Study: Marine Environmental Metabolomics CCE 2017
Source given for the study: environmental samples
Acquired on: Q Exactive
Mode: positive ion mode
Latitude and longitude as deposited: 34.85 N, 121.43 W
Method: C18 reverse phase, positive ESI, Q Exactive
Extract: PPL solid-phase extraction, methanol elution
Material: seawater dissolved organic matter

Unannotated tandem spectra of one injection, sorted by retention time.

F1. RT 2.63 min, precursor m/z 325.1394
strong (>30%): 307.1278 325.1397
medium (5-30%): 124.0759 140.0706 261.1145 262.1070 265.1165 279.1320 289.1154 290.1026 293.1133 307.0893 307.1662 308.1121

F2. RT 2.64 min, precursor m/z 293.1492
strong (>30%): 293.1503
medium (5-30%): 157.0861 216.1232 247.1442 275.1027 275.1388
weak (<5%): 124.0760 125.0597 139.0756 173.0965 231.1487 247.1050 257.1266 261.1232

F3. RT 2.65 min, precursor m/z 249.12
strong (>30%): 127.0755 231.1133 249.1239
medium (5-30%): 203.1198 217.0972 231.0791
weak (<5%): 160.0762 161.0793 204.1022 213.0656 216.0893 221.1288 231.1503 232.0964

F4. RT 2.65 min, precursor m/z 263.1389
strong (>30%): 231.1131 263.1396
medium (5-30%): 245.0921 245.1289
weak (<5%): 86.0967 189.1043 202.1100 203.1190 217.0970 217.1355 219.1502 227.0832 246.1133 246.1494

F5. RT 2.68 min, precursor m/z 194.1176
strong (>30%): 194.1177
medium (5-30%): 84.0810 86.0966 135.0441 144.1020 161.1286 176.1066
weak (<5%): 107.0491 129.1023 136.0757 162.0551 162.0916 166.0863 176.0700

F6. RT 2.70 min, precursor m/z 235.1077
strong (>30%): 175.0869 217.0978 235.1079
medium (5-30%): 130.0652 158.0602 189.1040 217.1320
weak (<5%): 132.0444 157.0760 203.0814 218.0814

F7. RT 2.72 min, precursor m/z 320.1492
strong (>30%): 230.1542 320.1500
medium (5-30%): 202.1224 258.1488 276.1595
weak (<5%): 96.0807 202.1595 240.1390 246.1491 274.1092 284.1660 302.1426 302.1768 303.1344

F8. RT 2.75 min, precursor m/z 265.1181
strong (>30%): 229.0977 247.1078 265.1186
medium (5-30%): 221.1289 234.0764 247.1442 248.0917
weak (<5%): 188.0919 203.1192 205.0985 219.1134 230.0822 233.0921 248.1278

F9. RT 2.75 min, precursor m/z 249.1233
strong (>30%): 231.1131 249.1234
medium (5-30%): 127.0755 161.0795 203.1190 216.0898
weak (<5%): 188.0944

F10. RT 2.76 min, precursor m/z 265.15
strong (>30%): 221.1289 229.0976 247.1081
medium (5-30%): 146.0815 156.0651 188.0923 203.1185 219.1165 233.0927 234.0764 247.1454 248.0920 248.1291
weak (<5%): 128.0703

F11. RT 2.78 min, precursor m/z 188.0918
strong (>30%): 114.0551 128.0707 146.0813 156.0656
medium (5-30%): 86.0602 96.0445 188.0916
weak (<5%): 82.0290

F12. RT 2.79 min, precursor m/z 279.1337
strong (>30%): 279.1357
medium (5-30%): 261.1234 262.1088 262.1429
weak (<5%): 124.0757 216.1026 219.1158 233.1320 234.1131 235.1450 243.1157 247.1079 261.0871 261.1589

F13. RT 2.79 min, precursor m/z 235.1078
strong (>30%): 158.0602 175.0868 235.1081
medium (5-30%): 130.0653 132.0444 157.0762 217.0983 217.1340 218.0815
weak (<5%): 186.0555 189.1047

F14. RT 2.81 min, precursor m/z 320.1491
strong (>30%): 230.1542 320.1496
medium (5-30%): 202.1227 246.1491 258.1488 276.1595
weak (<5%): 96.0808 202.1585 240.1382 302.1110 302.1473

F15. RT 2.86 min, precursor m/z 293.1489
strong (>30%): 293.1501
medium (5-30%): 206.1180 231.1500 247.1451 275.1023 275.1386
weak (<5%): 122.0601 124.0758 205.0981 231.1152 247.1062 249.1604 261.1248 276.1239

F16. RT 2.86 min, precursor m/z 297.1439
strong (>30%): 279.1332 297.1451
medium (5-30%): 187.0755 188.1069 205.0846 216.1021 233.0826 234.1118 251.1374 252.1232 261.1212 262.1078 279.0961 280.1187

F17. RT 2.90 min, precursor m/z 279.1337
strong (>30%): 279.1346
medium (5-30%): 233.1321 247.1082 261.1234 262.1073
weak (<5%): 145.1016 190.1231 215.1073 219.1169 234.1130 235.1446 261.0861 261.1601 262.1430

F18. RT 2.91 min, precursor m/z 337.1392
strong (>30%): 337.1395
medium (5-30%): 275.1384 291.1329 305.1132 319.1285
weak (<5%): 243.1141 247.1444 261.1241 273.1175 277.1170 301.1150 319.0906 319.1647 320.1142

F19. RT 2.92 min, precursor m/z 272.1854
strong (>30%): 272.1862
medium (5-30%): 128.1071 236.1647 254.1751
weak (<5%): 81.0700 86.0603 93.0700 95.0856 105.0700 114.0918 131.0856 208.1703 210.1851 226.1800

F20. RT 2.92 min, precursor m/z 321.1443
strong (>30%): 321.1453
medium (5-30%): 289.1179 303.1334
weak (<5%): 219.1128 243.1127 245.1294 257.1186 259.1444 261.1231 275.0992 275.1366 277.1545 285.1206 303.0956

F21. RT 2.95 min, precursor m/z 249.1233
strong (>30%): 231.1133 249.1239
medium (5-30%): 203.1198 216.0894

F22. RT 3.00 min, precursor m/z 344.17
strong (>30%): 116.0708 119.0857 130.0500 162.0763 326.1595
medium (5-30%): 84.0446 91.0544 93.0700 147.0806 202.1229 248.1292 262.1441 266.1391 280.1538

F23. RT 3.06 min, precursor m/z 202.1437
strong (>30%): 81.0701 93.0699 121.1013 123.1169 148.1122 149.0963 166.1228 167.1068 184.1333 202.1438
medium (5-30%): 86.0965 95.0856 109.1013 131.0857

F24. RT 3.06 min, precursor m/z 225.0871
strong (>30%): 225.0874
medium (5-30%): 161.0711 164.0709 179.0819 207.0768
weak (<5%): 124.0762 133.0757 139.0870 147.0557 180.0896 181.0761 189.0665 207.1136

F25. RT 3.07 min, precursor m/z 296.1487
strong (>30%): 296.1496
medium (5-30%): 132.0809 149.0962 165.0911 191.1067 192.1019 208.1334 238.1075 250.1437
weak (<5%): 105.0699 133.0648 178.0863 190.1227 223.1333

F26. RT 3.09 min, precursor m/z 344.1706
strong (>30%): 202.1227 262.1437 280.1541 326.1599 344.1705
medium (5-30%): 166.0864 206.1177 214.1073 220.1335 230.1176 248.1282 266.1386 276.1228 308.1486

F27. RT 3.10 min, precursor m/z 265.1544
strong (>30%): 247.1443 265.1552
medium (5-30%): 219.1507 247.1083
weak (<5%): 124.0760 176.1068 204.1026 205.0997 219.1142 220.0971 229.1355 233.0931 233.1280 248.0912

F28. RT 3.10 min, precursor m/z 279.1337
strong (>30%): 279.1345
medium (5-30%): 147.0917 202.1228 219.1156 233.1316 247.1082 261.1234 262.1070 262.1429
weak (<5%): 216.1021 234.1126 235.1439 261.0876 261.1592

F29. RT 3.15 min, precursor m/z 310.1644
strong (>30%): 310.1649
medium (5-30%): 88.0395 149.0963 165.0912 191.1068 192.1021 250.1439 252.1231
weak (<5%): 132.0809 160.0758 190.1227 208.1335 232.1338 268.1541

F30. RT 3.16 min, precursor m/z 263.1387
strong (>30%): 245.1289 263.1397
medium (5-30%): 104.0530 116.0708 120.0810 231.1131
weak (<5%): 86.0965 201.1391 202.1099 203.1203 217.1366 227.1187 230.1056 245.0943

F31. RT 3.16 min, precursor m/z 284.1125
strong (>30%): 266.1022 284.1128
medium (5-30%): 107.0856 138.0915 151.0755 192.1021 210.1494 220.0968 238.1075 248.0924 266.1473 266.1760
weak (<5%): 133.0648 206.0820

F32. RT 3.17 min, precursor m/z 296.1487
strong (>30%): 250.1437 296.1490
medium (5-30%): 132.0808 149.0962 165.0911 191.1067 192.1019 208.1333 238.1075
weak (<5%): 105.0699 160.0758 178.0863 223.1331 254.1386

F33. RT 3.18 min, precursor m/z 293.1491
strong (>30%): 293.1501
medium (5-30%): 130.0863 136.0758 206.1044 243.1128 261.1235 275.1022 275.1388
weak (<5%): 124.0758 138.0921 152.0711 217.0979 231.1508 276.1232

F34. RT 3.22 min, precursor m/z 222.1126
strong (>30%): 204.1021 222.1129
medium (5-30%): 161.0841 162.0909 176.1065 190.0859 204.1366
weak (<5%): 204.0660

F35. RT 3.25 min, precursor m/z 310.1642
strong (>30%): 310.1646
medium (5-30%): 88.0394 149.0963 165.0912 192.1020 250.1438 252.1230
weak (<5%): 132.0808 160.0758 190.1226 191.1067 208.1333 232.1333 268.1543

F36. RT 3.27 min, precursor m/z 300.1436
strong (>30%): 236.1282
medium (5-30%): 130.0864 147.1168 173.0962 187.1078 190.1227 201.0913 208.0969 208.1334 218.1177 219.1017 254.1389 264.1234 282.1337

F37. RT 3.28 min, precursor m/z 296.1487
strong (>30%): 296.1496
medium (5-30%): 132.0810 149.0963 165.0913 178.0864 191.1066 192.1020 208.1331 224.0921 238.1077 250.1439 278.1026 278.1396
weak (<5%): 278.1775

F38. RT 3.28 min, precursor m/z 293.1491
strong (>30%): 293.1503
medium (5-30%): 130.0864 136.0759 154.0500 261.1229 275.1023 275.1389
weak (<5%): 136.0396 233.1311 243.1128 244.0968 247.1473 248.1283 261.0883

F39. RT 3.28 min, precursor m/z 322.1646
strong (>30%): 322.1652
weak (<5%): 164.1436 230.1542 244.0963 258.1147 258.1487 260.1286 272.1118 276.1243 276.1597 304.0825 304.1198 304.1547 304.1915

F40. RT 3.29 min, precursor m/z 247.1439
strong (>30%): 247.1446
medium (5-30%): 86.0966 146.1177 201.1401 229.1341
weak (<5%): 99.0440 173.0959 187.1439 202.1230 203.1551 219.0791 219.1503 229.0596 229.0971

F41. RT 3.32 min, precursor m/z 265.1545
strong (>30%): 166.0865 265.1559
medium (5-30%): 120.0809 124.0758 145.1013 164.1069 178.1230 206.1175 233.0924 233.1283 247.1074 247.1456 248.1380
weak (<5%): 220.0963

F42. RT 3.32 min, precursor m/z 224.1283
strong (>30%): 192.1020 224.1289
medium (5-30%): 81.0699 91.0543 105.0701 123.1168 125.0595 129.0700 164.0704 164.1069 174.0917 178.0860 206.0814 206.1175

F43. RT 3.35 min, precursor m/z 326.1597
strong (>30%): 280.1542 326.1602
medium (5-30%): 88.0395 94.0652 95.0855 140.0708 166.0863 212.0918 216.1386 234.1488 262.1440 280.1194 308.1129 308.1492

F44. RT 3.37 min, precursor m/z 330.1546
strong (>30%): 93.0700 100.0394 121.1013 164.0555
medium (5-30%): 75.0444 111.0805 118.0500 146.0449
weak (<5%): 82.0290 91.0544 95.0493 120.0807 149.0961

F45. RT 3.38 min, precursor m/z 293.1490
strong (>30%): 275.1391 293.1501
medium (5-30%): 150.0915 229.1348 230.1416 233.1304 258.1121 261.1234 264.1229 276.1221
weak (<5%): 231.1499 247.1471 257.1280 275.1039

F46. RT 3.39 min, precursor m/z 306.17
strong (>30%): 306.1700
medium (5-30%): 274.1444 288.1597
weak (<5%): 96.0809 110.0966 158.0813 218.1181 228.1032 228.1386 246.1492 256.1346 260.1294 260.1632 288.1254

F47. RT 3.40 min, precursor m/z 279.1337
strong (>30%): 248.0919 279.1340
medium (5-30%): 163.0869 175.0871 202.1233 219.1130 230.0814 233.1284 234.1123 247.1083 247.1443 261.1231 261.1592 262.1071

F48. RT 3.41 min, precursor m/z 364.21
strong (>30%): 364.2151
medium (5-30%): 332.1863 346.1315
weak (<5%): 124.1121 194.1171 272.1338 300.1287 318.1399 319.1330 328.1241 332.1223 346.1710 346.2094 347.1274

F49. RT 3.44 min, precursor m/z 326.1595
strong (>30%): 280.1540 326.1597
medium (5-30%): 88.0394 94.0651 95.0855 126.0550 140.0706 186.0762 216.1384 234.1487 262.1436 308.1487
weak (<5%): 166.0864 212.0917

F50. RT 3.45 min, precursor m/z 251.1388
strong (>30%): 120.0809 251.1394
medium (5-30%): 105.0700 122.0965 219.1133 234.1127
weak (<5%): 104.0705

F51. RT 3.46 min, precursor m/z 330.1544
strong (>30%): 93.0700 100.0394 121.1013 164.0555
medium (5-30%): 75.0444 86.0964 111.0806 118.0500 146.0449 185.1655 256.1539 277.1064 295.1172 313.1245

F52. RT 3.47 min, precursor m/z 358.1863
strong (>30%): 202.1228 262.1431 280.1539 340.1759
medium (5-30%): 88.0395 206.1170 220.1333 228.1229 230.1188 248.1276 305.1015 322.1675 323.1122 340.1383

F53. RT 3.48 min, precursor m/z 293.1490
strong (>30%): 293.1501
medium (5-30%): 247.1439 248.1286 261.1233 275.1386
weak (<5%): 124.0759 175.0991 217.1339 233.1313 243.1134 249.1600 257.1273 275.1017 276.1230

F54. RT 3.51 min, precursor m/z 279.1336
strong (>30%): 261.1233 279.1339
medium (5-30%): 173.0952 229.0971 234.1127 247.1080 247.1443 261.1584 262.1075
weak (<5%): 145.1010 147.0919 215.1043 216.1027 233.1290

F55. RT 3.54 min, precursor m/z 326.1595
strong (>30%): 266.1385 326.1598
medium (5-30%): 80.0497 88.0394 95.0855 126.0550 152.0707 161.0963 191.1066 202.1228 220.1333 248.1281 280.1540 308.1490

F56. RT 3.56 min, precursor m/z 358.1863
strong (>30%): 202.1227 262.1436 280.1541 340.1761
medium (5-30%): 88.0396 174.1277 206.1174 220.1333 228.1232 230.1175 248.1278 322.1653 323.1133 341.1211

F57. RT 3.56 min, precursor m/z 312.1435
strong (>30%): 266.1383 312.1445
medium (5-30%): 165.0912 175.0755 192.1013 206.1171 207.1014 234.1126 248.0909 248.1276 262.1074 280.1172 294.0975 294.1335

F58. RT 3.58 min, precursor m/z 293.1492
strong (>30%): 293.1499
medium (5-30%): 248.1283 261.1234 275.1387
weak (<5%): 136.0757 152.0710 190.0862 190.1226 204.1387 230.1178 247.1472 261.0869 275.1014 276.1225

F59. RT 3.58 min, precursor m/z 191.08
strong (>30%): 147.0555 173.0713 191.0818
medium (5-30%): 173.0903
weak (<5%): 145.1018

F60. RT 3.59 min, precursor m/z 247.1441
strong (>30%): 229.1339 247.1446
medium (5-30%): 201.1394
weak (<5%): 86.0966 130.0654 203.1542 229.0637 229.0971 230.1148

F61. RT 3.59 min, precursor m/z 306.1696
strong (>30%): 306.1699
medium (5-30%): 96.0809 228.1386 256.1336 274.0349 274.1436 288.1592
weak (<5%): 184.0402 205.0860 214.0867 260.1640 262.1791 274.1102 288.1252

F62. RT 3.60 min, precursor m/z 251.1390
strong (>30%): 251.1396
medium (5-30%): 177.1028 191.1190 219.1133
weak (<5%): 159.0806 163.0753 187.1124 205.0866 205.1232 206.1178 233.0926 233.1287 234.0767 234.1125

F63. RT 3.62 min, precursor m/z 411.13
strong (>30%): 213.0916 215.1071 227.1071 273.1132 301.1075 329.1030 329.1400 347.1139 365.1247 375.1046 375.1521 393.1154 393.1637 411.1306

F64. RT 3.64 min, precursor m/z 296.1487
strong (>30%): 178.0864 224.0920 278.1394 296.1508
medium (5-30%): 94.0651 197.0447 222.1496 232.0980 250.1078 250.1418 264.1207 278.1029 278.1750 278.2114

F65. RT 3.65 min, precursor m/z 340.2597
strong (>30%): 209.1651 322.2489 340.2594
medium (5-30%): 96.0809 113.1074 114.0915 226.1918 227.1409 227.1756 280.1543 322.1303

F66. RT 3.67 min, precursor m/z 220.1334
strong (>30%): 160.1123 220.1336
medium (5-30%): 117.0700
weak (<5%): 128.0707

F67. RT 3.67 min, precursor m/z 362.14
strong (>30%): 244.0737 302.1150 362.1366
weak (<5%): 138.0550 139.0587 208.0975 226.0638 266.1390 326.1609 327.1071 344.1139 344.1592

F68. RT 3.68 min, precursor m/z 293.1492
strong (>30%): 293.1506
medium (5-30%): 136.0759 163.0867 216.1029 233.1306 248.1279 261.1234 275.1010 275.1385 276.1228
weak (<5%): 173.0966 187.1115 247.0983 247.1432

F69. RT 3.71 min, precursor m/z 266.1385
strong (>30%): 248.1282 266.1392
medium (5-30%): 80.0497 95.0856 126.0551 188.1066 202.1226 206.1168 216.1019 220.0982 220.1333 234.0763 234.1109 248.0916

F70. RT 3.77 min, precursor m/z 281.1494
strong (>30%): 180.1021 281.1497
medium (5-30%): 98.0966 120.0809 124.0757 147.0804 189.0907 208.1340 236.1279 249.0887 249.1234 253.1544 263.1396 264.1225

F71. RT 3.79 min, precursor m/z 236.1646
strong (>30%): 236.1647
medium (5-30%): 105.0700 218.1192 218.1542
weak (<5%): 96.0809 114.0916 152.1075 162.0916 176.1070 190.0850 190.1225 204.0658 204.1024 218.0826

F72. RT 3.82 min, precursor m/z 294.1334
strong (>30%): 262.1072 294.1334
medium (5-30%): 160.0753 174.0910 188.0705 202.0861 230.0815 234.1125 276.1234
weak (<5%): 189.0781 248.1261 276.1593

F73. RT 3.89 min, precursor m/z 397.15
strong (>30%): 215.1069 255.1014 269.1171 273.1130 287.1277 301.1073 315.1227 333.0974 333.1346 361.1299 365.1331 379.1037 379.1438 397.1534

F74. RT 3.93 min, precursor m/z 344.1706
strong (>30%): 93.0700 100.0394 121.1013 146.0449 178.0712
medium (5-30%): 75.0443 111.0805 132.0658 281.1032 291.1231 309.0998 309.1334 326.1633 327.1066

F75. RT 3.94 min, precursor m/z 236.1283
strong (>30%): 204.1022 236.1284
medium (5-30%): 176.1070 189.9999 218.1171
weak (<5%): 218.1541

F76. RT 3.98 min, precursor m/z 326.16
strong (>30%): 166.0864 202.1227 212.0918 262.1435 280.1541 308.1495 326.1608
medium (5-30%): 80.0498 106.0652 230.1179 248.1284 276.1234 306.0969 308.1135

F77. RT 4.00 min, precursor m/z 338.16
strong (>30%): 88.0394 173.0963 338.1607
medium (5-30%): 200.1071 201.0912 233.1178 246.1140 260.1283 278.1391 293.1500 306.0973 320.1142 320.1510 321.1448

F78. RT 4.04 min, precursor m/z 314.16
strong (>30%): 236.1283 250.1438 268.1542 296.1489 314.1583
medium (5-30%): 109.1013 145.1014 159.0806 173.0963 190.1227 201.0911 208.0969 218.1179 278.1382

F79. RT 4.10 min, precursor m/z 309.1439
strong (>30%): 120.0809 180.1021
medium (5-30%): 84.0446 121.0648 163.0754 186.0915 277.1183 291.1297 292.1180 309.1429
weak (<5%): 130.0499 232.0976 245.1159 250.1071

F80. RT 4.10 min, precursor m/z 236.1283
strong (>30%): 204.1022
medium (5-30%): 161.0838 176.1071 218.0816 236.1284
weak (<5%): 190.0860

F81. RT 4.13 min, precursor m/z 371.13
strong (>30%): 201.0912 203.1064 217.1233 219.1016 247.0956 261.1115 275.0914 289.1071 293.1027 307.1178 325.1291 335.1107 353.1219 371.1255

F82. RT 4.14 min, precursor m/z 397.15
strong (>30%): 227.1068 245.1173 255.1017 259.0965 269.1168 273.1123 287.1278 315.1227 319.1209 333.1341 361.1294 365.1315 379.1420 397.1512

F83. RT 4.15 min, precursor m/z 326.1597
strong (>30%): 280.1543 326.1601
medium (5-30%): 80.0497 95.0856 140.0709 161.0964 166.0865 175.1119 202.1228 207.1385 220.1335 248.1283 262.1438 308.1493

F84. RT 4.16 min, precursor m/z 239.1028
strong (>30%): 239.1032
medium (5-30%): 161.0712 179.0822 193.0984 207.0771 221.0934
weak (<5%): 133.0762 145.0761 147.0555 180.0896 189.0662 194.1044 207.1128 221.1177

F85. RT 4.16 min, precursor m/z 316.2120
strong (>30%): 81.0702 95.0857 137.1327 162.0764
medium (5-30%): 84.0446 86.0967 116.0708 130.0502 157.1337 216.1155 253.1076 281.1018 281.1378 299.1118

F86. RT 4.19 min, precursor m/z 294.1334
strong (>30%): 150.0916 258.1126 276.1234 294.1339
medium (5-30%): 138.0917 202.1226 220.0973 230.0820 230.1179 234.1119 248.1276 262.1076 276.0890 276.1595

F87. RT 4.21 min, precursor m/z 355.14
strong (>30%): 189.0909 203.1069 217.0857 217.1211 231.1017 245.1171 273.1122 277.1097 291.1230 309.1357 319.1182 323.1214 337.1304 355.1381

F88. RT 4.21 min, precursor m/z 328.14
strong (>30%): 93.0700 116.0708 121.1014 130.0501 162.0764
medium (5-30%): 75.0444 84.0446 111.0806 145.0497
weak (<5%): 91.0544 140.1073 149.0963

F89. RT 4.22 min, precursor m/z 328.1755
strong (>30%): 93.0700 116.0708 121.1013 130.0500 162.0763
medium (5-30%): 75.0444 84.0446 111.0806 145.0497 328.1751
weak (<5%): 91.0543 149.0963

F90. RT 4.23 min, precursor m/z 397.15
strong (>30%): 227.1072 245.1178 273.1124 287.1276 301.1078 315.1228 319.1201 333.1340 347.1197 351.1472 361.1292 365.1327 379.1415 397.1530

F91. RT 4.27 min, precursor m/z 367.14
strong (>30%): 322.1400
medium (5-30%): 162.1029 188.0821 278.1499
